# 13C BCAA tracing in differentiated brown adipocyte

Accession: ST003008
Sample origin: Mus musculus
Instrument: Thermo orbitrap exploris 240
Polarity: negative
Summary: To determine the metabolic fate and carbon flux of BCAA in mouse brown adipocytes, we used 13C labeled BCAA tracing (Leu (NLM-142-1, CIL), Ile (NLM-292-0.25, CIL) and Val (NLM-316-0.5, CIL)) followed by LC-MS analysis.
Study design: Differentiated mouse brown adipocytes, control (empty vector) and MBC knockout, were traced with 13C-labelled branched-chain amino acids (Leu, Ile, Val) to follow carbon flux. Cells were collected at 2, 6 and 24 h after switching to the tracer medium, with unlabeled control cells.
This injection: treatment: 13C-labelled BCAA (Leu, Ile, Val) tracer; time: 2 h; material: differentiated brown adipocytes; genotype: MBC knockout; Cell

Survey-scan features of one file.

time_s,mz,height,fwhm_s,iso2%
38,221.1548,4.2e5,3,-
38,156.9908,4.1e5,6,-
38,292.9460,2.7e5,3,-
38,281.1250,2.1e5,8,-
38,180.0302,1.8e5,4,-
38,131.9444,1.5e5,10,-
38,374.8942,1.5e5,4,-
38,196.9943,1.4e5,13,-
38,188.9862,1.1e5,5,-
38,127.0029,1.1e5,4,-
39,172.9579,9.1e5,5,-
39,254.9612,5.9e5,4,-
39,84.9512,4.8e5,4,-
39,126.9957,4.7e5,4,-
39,314.9281,4.3e5,4,-
39,158.9391,3.1e5,13,-
39,506.1965,2.2e5,4,-
39,167.9317,1.7e5,7,-
39,154.9475,1.6e5,7,-
39,232.9791,1.3e5,4,-
39,138.9707,1.3e5,13,-
39,80.9168,1.2e5,12,-
39,121.0885,1.2e5,26,-
39,396.9308,1.1e5,6,-
39,336.9645,1.1e5,4,-
39,233.9244,1.0e5,4,-
39,111.0200,1.0e5,15,-
39,166.0816,8.9e4,7,-
40,166.0147,2.3e5,4,-
40,179.0714,1.5e5,5,-
40,401.8983,7.8e4,5,-
41,135.9452,5.1e5,6,-
41,294.0098,3.3e5,6,-
41,200.0467,3.3e5,3,-
41,155.0615,3.2e5,4,-
41,246.0078,3.1e5,4,-
41,130.0138,1.9e5,8,-
41,243.0522,1.9e5,4,-
41,237.1497,1.8e5,4,-
41,341.1788,1.7e5,4,-
41,121.9720,1.0e5,6,-
42,193.0871,5.6e5,4,-
42,181.0507,4.6e5,3,-
42,431.3013,3.9e5,4,-
42,213.0154,2.7e5,4,-
42,137.9406,2.0e5,8,-
42,118.9696,8.1e4,9,-
42,210.9998,7.2e4,6,-
42,116.9209,7.0e4,10,-
42,196.0252,7.9e5,3,-
42,98.0247,2.3e5,6,-
42,221.0670,2.0e5,3,-
42,100.9336,1.2e5,14,-
42,112.0517,9.7e4,18,-
42,183.1027,6.9e4,7,-
43,269.2124,8.1e5,3,-
43,349.2048,6.9e5,3,-
43,177.0406,6.3e5,4,-
43,271.2280,5.9e5,3,-
43,340.2101,5.0e5,3,-
43,373.2955,5.0e5,3,-
43,235.1817,3.8e5,4,-
43,80.9651,3.8e5,4,-
43,202.0637,3.6e5,12,-
43,353.2097,3.1e5,5,-
43,393.2677,2.8e5,7,-
43,93.0345,2.3e5,4,-
43,368.2418,2.3e5,4,-
43,155.9773,2.2e5,3,-
43,169.1234,1.4e5,3,-
43,136.8918,1.1e5,5,-
44,356.1711,9.1e5,4,-
44,223.0202,2.8e5,16,-
44,116.9725,2.2e5,14,-
44,148.9702,1.1e5,9,-
44,143.0714,6.2e4,6,-
45,225.9267,7.6e5,5,-
45,244.8973,6.6e5,2,-
45,143.9914,5.8e5,5,-
45,243.8994,5.7e5,5,-
45,203.9624,3.1e5,10,-
45,332.8954,3.0e5,6,-
45,193.0507,2.3e5,6,-
45,245.8948,2.2e5,3,-
45,235.9737,2.0e5,8,-
45,205.9595,2.0e5,10,-
45,247.9176,1.6e5,3,-
45,502.8503,1.1e5,3,-
45,263.1501,7.3e4,3,-
45,433.8466,6.2e4,18,-
46,206.9613,9.2e5,6,-
46,163.0401,5.1e5,8,-
46,162.9399,4.5e5,27,-
46,284.9705,3.1e5,5,-
46,287.9450,2.5e5,5,-
46,253.1115,2.4e5,4,-
46,119.0170,2.3e5,21,-
46,124.9841,2.2e5,10,-
46,286.9675,1.7e5,5,-
46,289.9421,1.5e5,5,-
46,162.9715,1.2e5,5,-
47,179.0381,3.2e5,19,-
47,292.0151,1.8e5,6,-
47,169.0174,1.6e5,5,-
47,355.0103,1.1e5,7,-
47,260.9260,8.6e4,9,-
47,289.9591,7.5e4,6,-
47,357.0072,7.4e4,8,-
47,204.9812,8.9e5,6,4
47,143.1078,6.1e5,5,-
47,126.9360,2.4e5,11,-
47,193.0719,1.0e5,4,-
47,237.0803,1.0e5,8,-
47,262.9231,7.7e4,7,-
47,302.0566,7.1e4,6,-
47,115.0401,6.5e4,10,-
47,173.0041,6.3e4,17,-
48,299.0823,1.9e5,9,-
48,278.0123,1.2e5,13,-
48,228.0336,7.7e4,9,-
49,135.0703,3.2e5,13,-
49,263.1290,3.1e5,8,-
49,233.0530,2.4e5,14,-
49,337.0238,1.4e5,4,-
49,351.0992,8.5e4,7,-
50,113.9914,2.3e5,20,-
50,209.0087,1.3e5,14,-
50,216.0756,1.2e5,16,-
50,233.9731,1.0e5,8,-
50,361.0319,9.9e4,8,-
51,211.0588,1.3e5,17,-
51,267.2331,9.4e4,6,-
51,441.3295,8.2e4,3,-
51,127.0151,6.9e4,14,-
52,193.0344,6.3e5,14,-
52,269.2488,2.8e5,6,-
52,236.0274,2.5e5,14,-
52,413.2979,1.9e5,5,-
52,378.1182,1.4e5,9,-
52,292.1378,1.3e5,11,-
52,375.1437,8.5e4,14,-
52,394.0922,8.0e4,9,-
52,467.1737,7.5e4,4,-
52,135.1170,6.8e4,9,-
52,129.0526,6.4e4,4,-
53,179.0381,2.2e5,8,-
53,239.2017,1.8e5,4,-
53,305.0313,1.4e5,10,-
53,215.0381,1.1e5,8,-
53,214.0333,1.1e5,13,-
53,317.2509,8.8e4,4,-
53,457.3033,8.6e4,18,-
53,235.9701,6.1e4,9,-
53,241.2174,6.9e5,5,-
53,112.0040,3.0e5,6,-
53,309.1151,2.6e5,9,-
53,195.0316,2.3e5,9,-
53,127.0038,1.9e5,9,-
53,287.1210,1.7e5,13,-
53,129.0306,1.4e5,13,-
53,451.2059,8.4e4,10,-
53,507.0788,7.4e4,10,-
53,641.0910,7.3e4,14,-
53,202.1040,7.2e4,8,-
54,188.9543,6.6e5,4,-
54,225.1861,4.1e5,3,-
54,71.0139,2.3e5,6,-
54,231.0638,2.1e5,15,-
54,202.0682,1.9e5,10,-
54,202.0907,1.7e5,10,-
54,323.1898,1.5e5,4,-
54,404.9749,1.0e5,10,-
54,219.0502,9.9e4,13,-
54,447.9680,7.4e4,12,-
54,118.0047,6.4e4,20,-
55,135.9451,5.3e5,32,-
55,122.9758,5.2e5,3,-
55,130.0139,1.3e5,9,-
55,184.9384,1.1e5,36,-
55,251.1138,7.2e4,7,-
56,148.0404,3.7e5,29,-
56,112.0041,3.6e5,8,-
56,137.9407,2.1e5,22,-
56,173.0721,1.3e5,7,-
56,193.0720,1.2e5,3,-
56,297.2438,1.2e5,6,-
57,202.0717,9.1e5,15,-
57,112.9551,6.4e5,4,-
57,133.0692,3.1e5,15,-
57,95.9523,2.2e5,4,-
57,127.0038,1.8e5,4,-
57,89.0429,1.3e5,17,-
57,379.1972,1.0e5,5,-
57,118.9926,7.1e4,28,-
58,106.0776,3.7e5,17,-
58,206.9969,2.8e5,14,-
58,335.0098,2.2e5,3,-
58,185.1547,2.2e5,4,-
58,286.1242,2.0e5,5,-
58,205.0718,1.9e5,13,-
58,281.1339,1.6e5,3,-
58,273.1108,1.3e5,15,-
58,327.0322,9.8e4,9,-
58,120.0204,7.6e4,13,-
58,429.0195,6.3e4,11,-
59,203.9625,6.7e5,4,-
59,344.2187,4.5e5,3,-
59,205.9596,4.3e5,3,-
59,307.1766,2.3e5,4,-
59,203.0564,2.2e5,4,-
59,431.9941,1.2e5,14,-
59,342.9930,7.4e4,14,-
59,188.9455,5.6e5,9,-
59,364.9876,2.0e5,13,-
59,268.0982,1.7e5,4,-
59,207.0873,1.7e5,5,-
59,558.9576,1.2e5,9,-
59,129.0588,1.2e5,6,-
59,505.0820,1.1e5,11,-
59,132.0303,1.0e5,11,-
59,305.8764,8.4e4,20,-
59,94.9251,8.4e4,10,-
59,349.8581,8.1e4,8,-
59,502.8502,6.2e4,12,-
60,299.2594,2.5e5,4,-
60,121.9441,2.0e5,80,-
60,146.0247,1.9e5,27,-
60,351.0103,1.8e5,16,-
60,346.0128,1.2e5,8,-
60,135.9709,8.3e4,18,-
60,121.0314,7.9e4,10,-
60,433.9914,7.3e4,12,-
61,203.0742,6.9e5,16,-
61,334.9025,4.0e5,4,46
61,332.9052,3.1e5,6,-
61,362.9902,2.8e5,14,-
61,355.0102,1.8e5,5,-
61,292.0152,1.7e5,5,-
61,562.9519,1.1e5,10,-
61,340.9959,9.6e4,13,-
61,576.9289,7.6e4,6,-
61,239.1267,7.3e4,6,-
61,134.0920,7.1e4,13,-
61,131.0601,7.0e4,9,-
62,158.1268,3.4e5,6,-
62,128.9330,2.4e5,5,-
62,296.0996,2.3e5,7,-
62,560.9548,1.7e5,9,-
62,483.9709,1.6e5,5,-
62,357.0072,9.9e4,4,-
62,327.9908,8.6e4,10,-
62,392.9260,6.3e4,6,-
62,485.9677,6.2e4,4,-
63,129.0194,7.4e5,7,-
63,85.0295,2.3e5,13,-
63,289.9801,1.2e5,8,-
63,278.0567,1.0e5,8,-
63,394.9229,9.6e4,9,-
63,238.0107,9.5e4,11,-
64,190.9552,8.8e5,6,-
64,88.0040,5.8e5,24,-
64,202.0983,1.4e5,14,-
64,321.9894,1.1e5,6,-
64,202.1107,1.0e5,13,-
64,422.8575,9.8e4,13,-
64,83.0251,7.5e4,19,-
65,120.0569,9.1e5,3,-
65,119.9471,5.4e5,81,-
65,328.9837,3.1e5,24,-
65,222.9126,2.5e5,7,-
65,422.0779,1.7e5,19,-
65,288.9337,1.4e5,21,-
65,144.9577,1.0e5,13,-
65,251.1138,8.5e4,5,-
65,476.8223,7.8e4,3,-
65,384.9911,7.6e4,11,-
65,180.0665,7.3e4,9,-
65,323.9866,6.7e4,5,-
65,617.8314,6.2e4,10,-
66,353.0485,3.9e5,14,-
66,106.0411,3.2e5,16,-
66,264.8814,2.5e5,24,-
66,262.8841,2.2e5,24,-
66,243.8995,1.9e5,51,-
66,257.1761,1.4e5,6,-
66,233.9730,1.3e5,5,-
66,462.8452,1.2e5,17,-
66,296.0002,1.0e5,7,-
66,330.9807,9.0e4,26,-
66,311.9502,6.9e4,9,-
66,418.8632,7.2e5,16,-
66,216.9848,3.8e5,5,-
66,224.9096,2.5e5,7,-
66,188.9335,1.7e5,11,-
66,425.9289,1.3e5,7,-
66,427.9260,1.2e5,3,-
66,178.9230,1.2e5,6,-
66,423.9319,1.0e5,8,-
66,407.0306,9.8e4,7,-
66,95.0251,9.1e4,20,-
66,347.8610,8.8e4,45,-
66,188.9252,8.4e4,8,-
66,91.0401,7.9e4,11,-
67,406.8834,4.6e5,14,-
67,192.9528,4.5e5,12,-
67,384.9013,3.3e5,12,-
67,190.9408,2.7e5,14,-
67,202.0946,1.9e5,26,-
67,188.9370,1.8e5,11,-
67,188.9690,1.5e5,14,-
67,204.9244,1.4e5,30,-
67,333.8852,1.4e5,45,-
67,351.0040,1.2e5,14,-
67,630.8047,1.1e5,15,-
67,121.9997,1.1e5,27,-
67,309.9529,1.0e5,8,-
67,219.0874,9.6e4,10,-
67,346.9724,9.5e4,4,-
67,72.0091,7.8e4,4,-
67,161.0455,7.3e4,27,-
67,474.8248,7.1e4,4,-
68,190.9434,9.2e5,11,-
68,416.8661,5.2e5,15,-
68,326.9867,4.9e5,24,-
68,420.8604,4.0e5,13,-
68,614.8307,3.2e5,10,69
68,274.9327,2.0e5,19,-
68,487.8671,1.7e5,17,-
68,276.9298,1.5e5,11,-
68,331.8882,1.4e5,23,-
68,336.9128,1.3e5,19,-
68,618.8246,1.1e5,17,-
68,416.0218,1.0e5,11,-
69,203.0742,9.1e5,8,-
69,286.9367,8.2e5,21,-
69,203.0859,5.7e5,34,-
69,367.0168,5.6e5,7,18
69,460.8482,2.2e5,10,-
69,612.8340,1.7e5,8,-
69,305.9946,1.2e5,7,-
69,336.9891,1.1e5,10,-
69,382.9940,1.1e5,14,-
69,419.8664,1.0e5,15,-
69,458.8510,9.1e4,10,-
69,503.8414,8.5e4,15,-
69,592.8366,7.9e4,5,-
70,365.0198,7.4e5,9,-
70,250.9043,3.9e5,21,-
70,485.8701,1.9e5,15,-
70,133.0507,1.2e5,6,-
70,201.0071,1.2e5,35,-
70,489.8642,1.1e5,15,-
70,249.9107,1.1e5,13,-
70,103.0401,9.7e4,10,-
70,251.0062,8.5e4,4,-
70,109.9421,7.6e4,29,-
71,292.8575,3.7e5,6,-
71,211.0382,3.2e5,8,-
71,286.9289,2.4e5,24,-
71,287.9946,1.8e5,55,-
71,190.9371,1.5e5,17,-
71,113.9914,1.4e5,7,-
71,179.8706,1.4e5,7,-
71,154.0371,1.3e5,23,-
71,335.1716,1.1e5,9,-
71,213.0347,1.1e5,6,-
71,217.0829,1.1e5,4,-
71,285.9433,1.0e5,13,-
71,185.0126,1.0e5,7,-
71,245.8948,9.7e4,8,-
71,311.1447,8.2e4,18,-
71,203.0494,7.3e4,7,-
71,190.9326,7.1e4,10,-
72,188.9591,5.6e5,7,-
72,182.8253,4.0e5,4,-
72,290.8599,2.7e5,4,-
72,180.8420,2.4e5,5,-
72,180.8272,2.3e5,3,-
72,248.8743,2.3e5,7,-
72,202.0546,2.0e5,20,-
72,129.0922,1.8e5,22,-
72,143.9126,1.7e5,9,-
72,184.8228,1.6e5,4,-
72,294.8549,1.6e5,5,-
72,250.8723,1.5e5,7,-
72,181.8683,1.5e5,3,-
72,201.0708,1.5e5,26,-
72,313.0297,1.4e5,5,-
72,519.2966,1.4e5,7,-
72,375.0997,1.2e5,5,-
72,160.8431,1.0e5,3,-
72,149.0245,9.4e4,27,-
72,238.0107,8.5e4,37,-
72,339.9445,7.7e4,3,-
72,484.8928,7.6e4,21,-
72,491.0146,6.6e4,7,-
72,114.9341,6.4e4,11,-
73,192.9543,4.3e5,15,-
73,101.0244,3.9e5,15,-
73,178.8442,2.2e5,7,-
